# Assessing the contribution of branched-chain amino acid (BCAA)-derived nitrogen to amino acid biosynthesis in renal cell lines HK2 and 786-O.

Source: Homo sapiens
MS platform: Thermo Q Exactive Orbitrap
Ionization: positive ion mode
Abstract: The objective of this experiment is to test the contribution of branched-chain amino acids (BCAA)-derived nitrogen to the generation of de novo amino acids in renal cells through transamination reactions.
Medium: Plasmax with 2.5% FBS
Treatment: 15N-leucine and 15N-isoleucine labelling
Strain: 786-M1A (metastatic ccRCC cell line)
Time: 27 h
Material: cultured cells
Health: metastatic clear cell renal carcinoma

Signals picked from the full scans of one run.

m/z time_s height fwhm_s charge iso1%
188.061 306 2.2e5 18 - -
355.024 306 1.7e5 27 - -
143.072 306 1.3e5 13 - -
531.096 306 1.0e5 14 - -
533.093 306 9.1e4 19 - -
160.075 306 8.3e4 18 - -
188.045 306 8.1e4 12 - -
227.078 307 1.0e6 21 1 12
249.060 307 7.9e5 21 - -
98.984 307 6.4e5 15 - -
132.080 307 5.2e5 21 - -
170.059 307 2.6e5 15 - -
205.104 307 2.4e5 18 - -
460.147 307 1.2e5 26 - -
173.080 307 1.0e5 62 - -
142.065 307 1.0e5 13 - -
200.200 307 9.9e4 55 - -
191.081 307 8.9e4 21 - -
205.176 307 8.7e4 14 - -
188.091 307 8.2e4 19 - -
130.065 309 3.3e5 35 - -
246.094 309 1.7e5 15 - -
205.065 309 1.6e5 8 - -
188.077 309 1.3e5 18 - -
188.042 309 1.2e5 12 - -
212.064 309 1.1e5 10 - -
167.106 309 1.1e5 77 - -
189.067 309 9.6e4 18 - -
225.134 309 9.0e4 50 - -
348.027 309 8.3e4 45 - -
205.118 309 8.2e4 26 - -
88.075 310 5.6e5 12 - -
182.048 310 8.9e4 28 - -
160.094 313 1.8e5 22 - -
158.083 313 1.8e5 13 - -
157.075 313 1.4e5 13 - -
187.999 313 1.1e5 68 - -
221.091 313 9.6e4 19 - -
215.138 313 8.7e4 41 - -
139.050 314 1.1e5 13 - -
